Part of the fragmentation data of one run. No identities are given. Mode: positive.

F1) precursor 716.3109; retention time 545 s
         m/e         Int.
     89.0590            2
    119.0519            3
    133.0861            3
    147.0475            3
    163.0792            1
    167.0556            2
    177.1121            1
    207.1050            3
    239.0956            2
    716.3106          100

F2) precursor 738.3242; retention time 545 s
         m/e         Int.
     89.0595            4
    119.0521            5
    133.0862            7
    147.0467            4
    163.0760            3
    167.0556            7
    177.1105            4
    239.0952            4
    255.2314            7
    738.3239          100

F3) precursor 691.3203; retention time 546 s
         m/e         Int.
     89.0586           44
    119.0522          100
    133.0861           96
    147.0469           72
    163.0790           49
    167.0558           58
    207.1042           52
    239.0950           42
    251.1324           23
    299.0622           29

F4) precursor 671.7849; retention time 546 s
         m/e         Int.
     89.0583            2
    119.0515            6
    133.0862            2
    147.0466            2
    163.0795            2
    167.0541            3
    207.1037            3
    239.0956            2
    299.0648            2
    671.7838          100

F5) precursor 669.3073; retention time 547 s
         m/e         Int.
     89.0594           38
    119.0521          100
    133.0860           90
    147.0476           69
    163.0777           58
    167.0555           62
    207.1051           52
    239.0953           57
    251.1307           27
    667.5461           44

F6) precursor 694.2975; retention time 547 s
         m/e         Int.
    119.0508            7
    133.0873            4
    147.0476            6
    167.0559            5
    207.1051            3
    227.2005            4
    239.0952            4
    255.2326            3
    269.2451            4
    694.2972          100

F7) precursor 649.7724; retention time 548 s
         m/e         Int.
     89.0593            5
    119.0517            8
    133.0866            8
    163.0807            7
    167.0542            6
    225.0458            6
    439.3746            6
    646.4690            6
    647.4789            7
    649.7712          100

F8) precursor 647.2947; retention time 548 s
         m/e         Int.
     89.0579           15
    119.0512           30
    133.0864           17
    147.0465           24
    167.0556           29
    207.1089           20
    227.1270           17
    283.2625           17
    333.1691           35
    645.4668          100

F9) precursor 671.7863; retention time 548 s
         m/e         Int.
    119.0529            5
    147.0480            7
    167.0529            4
    207.1054            6
    227.2003            5
    283.2616            5
    385.2305            5
    401.2294            4
    669.5365            4
    671.7856          100

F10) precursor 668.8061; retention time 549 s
         m/e         Int.
    119.0528           47
    133.0856          100
    147.0464           76
    163.0775           37
    167.0537           28
    177.1149           40
    227.1273           30
    269.2471           57
    299.0609           50
    385.2397           27

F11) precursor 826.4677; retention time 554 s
         m/e         Int.
    133.0858            9
    227.1990           12
    255.2316           27
    283.2633          100
    284.2651           20
    311.2938           42
    312.2972            9
    824.4536           14
    824.9569           13
    826.4730            9

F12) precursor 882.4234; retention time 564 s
         m/e         Int.
     89.0595           47
    119.0522           55
    133.0859          100
    145.0682           21
    147.0474           49
    163.0790           39
    177.1126           41
    189.0944           30
    207.1052           77
    251.1316           41

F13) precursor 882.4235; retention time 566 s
         m/e         Int.
     89.0596           45
    119.0528           63
    133.0859          100
    147.0476           67
    163.0785           45
    177.1125           39
    207.1048           83
    239.0956           28
    251.1322           44
    309.2796           29

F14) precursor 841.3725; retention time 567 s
         m/e         Int.
     89.0587            4
    119.0517            4
    133.0855            6
    147.0468            3
    163.0775            3
    177.1117            3
    207.1044            6
    239.0948            3
    251.1317            2
    841.3719          100

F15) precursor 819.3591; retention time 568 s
         m/e         Int.
     89.0589            3
    119.0519            4
    133.0857            5
    147.0471            3
    163.0788            2
    167.0548            2
    207.1051            3
    239.0953            2
    251.1319            2
    819.3594          100

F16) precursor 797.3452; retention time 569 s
         m/e         Int.
     89.0590            3
    119.0517            4
    133.0852            5
    147.0472            3
    163.0785            3
    177.1113            2
    207.1044            4
    239.0939            3
    251.1309            2
    797.3450          100

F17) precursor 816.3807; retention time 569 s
         m/e         Int.
     89.0584           54
    119.0516           75
    133.0856          100
    147.0468           71
    163.0783           50
    177.1117           46
    189.0929           36
    207.1043           83
    239.0946           42
    251.1295           48

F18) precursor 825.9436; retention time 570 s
         m/e         Int.
    133.0854           46
    147.0472           41
    167.0551           52
    207.1033           45
    227.2007           41
    255.2303           47
    281.2461           93
    283.2619           96
    309.2776           33
    825.9437          100

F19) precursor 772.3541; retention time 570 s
         m/e         Int.
     89.0589           58
    119.0516          100
    133.0852           97
    147.0470           80
    163.0781           63
    167.0548           47
    207.1046           96
    239.0952           45
    251.1296           50
    283.2621           70

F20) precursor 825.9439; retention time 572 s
         m/e         Int.
     89.0588           56
    119.0521          100
    133.0846           80
    147.0467           63
    163.0782           59
    207.1039          100
    225.0421           63
    251.1304           46
    283.2612           74
    825.9376           94

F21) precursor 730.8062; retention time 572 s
         m/e         Int.
    119.0522            5
    133.0848            5
    147.0468            6
    163.0785            4
    167.0546            4
    207.1038            3
    239.0947            4
    283.2626            4
    284.2640            3
    730.8052          100

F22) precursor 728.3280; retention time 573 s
         m/e         Int.
    119.0522           43
    133.0852           35
    147.0460           38
    167.0544           26
    207.1034           39
    239.0943           22
    283.2619          100
    284.2650           22
    725.5872           33
    726.5892           27

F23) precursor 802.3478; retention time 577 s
         m/e         Int.
    119.0522           95
    133.0860          100
    147.0467           82
    163.0788           68
    167.0553           33
    177.1125           40
    207.1038           81
    251.1303           42
    281.2475           49
    309.2796           37

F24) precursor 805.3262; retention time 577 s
         m/e         Int.
    119.0523            4
    133.0860            3
    147.0465            4
    163.0785            4
    207.1048            4
    227.2010           11
    255.2319            9
    283.2632           15
    803.4316            5
    805.3256          100

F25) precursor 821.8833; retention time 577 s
         m/e         Int.
     89.0585           58
    119.0516          100
    133.0858           92
    147.0468           80
    163.0779           58
    167.0552           37
    207.1044           85
    239.0941           38
    251.1308           48
    281.2476           43

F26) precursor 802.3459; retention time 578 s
         m/e         Int.
     89.0592           35
    119.0517          100
    133.0850           75
    147.0468           86
    163.0780           62
    177.1109           37
    207.1038           71
    239.0941           38
    251.1307           33
    281.2462           47

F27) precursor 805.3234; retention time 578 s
         m/e         Int.
    119.0509            5
    133.0847            4
    147.0470            5
    163.0778            4
    207.1048            4
    227.1999           16
    255.2304            8
    283.2619           20
    803.4284            6
    805.3229          100

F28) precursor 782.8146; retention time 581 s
         m/e         Int.
    119.0514            5
    133.0856            6
    147.0473            7
    207.1053            5
    255.2324            6
    281.2482            5
    283.2622            7
    780.4327            5
    780.9304            5
    782.8128          100

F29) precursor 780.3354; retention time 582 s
         m/e         Int.
     89.0590           57
    119.0523           89
    133.0856           81
    147.0471           85
    163.0783          100
    177.1118           39
    207.1044           50
    255.2337           56
    281.2474           43
    309.2780           42

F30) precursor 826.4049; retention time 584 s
         m/e         Int.
     89.0580           19
    133.0838           21
    177.1113           20
    255.2327           34
    269.2478           29
    281.2465           25
    283.2625          100
    284.2648           28
    309.2769           25
    824.4637           22

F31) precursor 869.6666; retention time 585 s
         m/e         Int.
    227.1994            2
    255.2298            2
    283.2629           17
    284.2662           11
    285.2680            3
    309.2776            2
    311.2947            1
    865.7127            1
    866.7144            1
    869.6667          100

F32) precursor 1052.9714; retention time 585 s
         m/e         Int.
     89.0587           31
    119.0516           38
    133.0857          100
    147.0467           42
    163.0780           34
    177.1117           38
    189.0932           21
    207.1044           71
    251.1300           48
   1052.9740           19

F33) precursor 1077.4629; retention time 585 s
         m/e         Int.
     89.0593           17
    119.0517           15
    133.0849           38
    147.0472           22
    163.0770           15
    177.1116           28
    207.1040           27
    251.1308           17
   1075.4979           97
   1077.4698          100

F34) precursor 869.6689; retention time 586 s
         m/e         Int.
    133.0854            1
    255.2314            2
    256.2343            1
    283.2636           14
    284.2666            8
    285.2687            2
    309.2794            1
    311.2957            1
    865.7127            1
    869.6695          100

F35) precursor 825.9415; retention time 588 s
         m/e         Int.
    119.0531           20
    227.2023           28
    255.2319           41
    269.2485           31
    281.2458           34
    283.2632          100
    284.2684           36
    309.2805           21
    823.6473           19
    825.9389           20

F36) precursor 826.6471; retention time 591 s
         m/e         Int.
    133.0862            6
    189.0923            6
    251.1302            5
    255.2327            7
    281.2481            8
    283.2604           16
    309.2803           21
    824.4586            6
    824.6296           10
    826.6442          100

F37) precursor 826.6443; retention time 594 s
         m/e         Int.
    133.0847            3
    147.0463            2
    163.0768            2
    281.2469            2
    283.2609            3
    284.2669            4
    309.2774            2
    823.3824            1
    824.6519            1
    826.6448          100

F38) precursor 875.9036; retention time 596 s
         m/e         Int.
     89.0588           56
    119.0516           68
    133.0854          100
    147.0469           57
    163.0783           43
    177.1120           36
    189.0939           29
    207.1042           89
    239.0948           33
    251.1304           38

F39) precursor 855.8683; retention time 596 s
         m/e         Int.
     89.0591            1
    119.0518            3
    133.0856            3
    145.0676            1
    147.0465            2
    163.0782            2
    177.1113            1
    207.1042            3
    251.1317            1
    855.8677          100

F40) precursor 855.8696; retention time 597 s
         m/e         Int.
     89.0590            1
    119.0514            2
    133.0855            3
    147.0466            2
    163.0779            2
    177.1118            1
    207.1053            2
    239.0940            1
    251.1310            1
    855.8696          100

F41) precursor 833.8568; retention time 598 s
         m/e         Int.
     89.0580            8
    119.0497            5
    133.0855            8
    163.0795            6
    167.0532            6
    207.1062            8
    208.1079            5
    226.9523            5
    299.0630            5
    833.8558          100

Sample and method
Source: Homo sapiens
Acquired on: maXis
Study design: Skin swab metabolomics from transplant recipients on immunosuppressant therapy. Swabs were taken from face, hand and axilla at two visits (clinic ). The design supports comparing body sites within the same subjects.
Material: hand skin swab
Treatment: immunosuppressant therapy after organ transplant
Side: Left
Clinical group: transplant recipients, chronic illness
Extract: methanol 100%
Time: lab visit
Method: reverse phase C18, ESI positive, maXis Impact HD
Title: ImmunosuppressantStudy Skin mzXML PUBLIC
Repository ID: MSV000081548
